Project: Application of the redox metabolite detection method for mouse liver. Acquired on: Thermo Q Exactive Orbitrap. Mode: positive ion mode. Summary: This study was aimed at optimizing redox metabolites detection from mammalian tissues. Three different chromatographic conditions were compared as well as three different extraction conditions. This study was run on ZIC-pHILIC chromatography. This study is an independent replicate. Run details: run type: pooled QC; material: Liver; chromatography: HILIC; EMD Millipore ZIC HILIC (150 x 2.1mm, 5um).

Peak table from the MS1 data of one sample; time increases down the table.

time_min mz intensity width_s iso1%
17.33 251.978 2.8e4 152 -
17.33 208.118 2.1e4 36 -
17.33 111.055 2.1e4 26 -
17.33 159.100 2.1e4 42 -
17.33 350.326 1.9e4 48 -
17.33 171.153 1.5e4 12 -
17.33 145.123 1.4e4 33 -
17.33 174.131 1.0e4 9 -
17.36 257.968 5.6e4 161 -
17.36 335.907 2.8e4 137 -
17.36 141.066 2.2e4 208 -
17.36 285.200 2.2e4 101 -
17.36 261.121 2.2e4 116 -
17.36 175.133 2.0e4 39 -
17.36 150.092 1.9e4 41 -
17.36 492.405 1.8e4 32 -
17.36 213.149 1.8e4 12 -
17.36 170.154 1.7e4 21 -
17.36 337.940 1.6e4 15 -
17.36 522.281 1.4e4 24 -
17.36 283.225 1.3e4 11 -
17.38 460.269 2.8e4 207 -
17.38 214.940 2.2e4 36 -
17.38 344.035 2.0e4 21 -
17.38 201.112 1.8e4 36 -
17.38 180.003 1.5e4 42 -
17.41 374.866 1.9e4 12 -
17.41 346.031 1.7e4 11 -
17.43 98.984 4.8e4 8 -
17.43 476.198 2.9e4 101 -
17.43 199.133 2.7e4 75 -
17.43 157.086 2.3e4 18 -
17.43 111.117 2.2e4 38 -
17.43 254.994 1.7e4 32 -
17.46 297.925 1.9e4 38 -
17.46 202.108 1.3e4 12 -
17.46 298.922 1.3e4 14 -
17.48 184.133 2.1e4 51 -
17.48 181.086 1.7e4 17 -
17.48 143.070 1.6e4 12 -
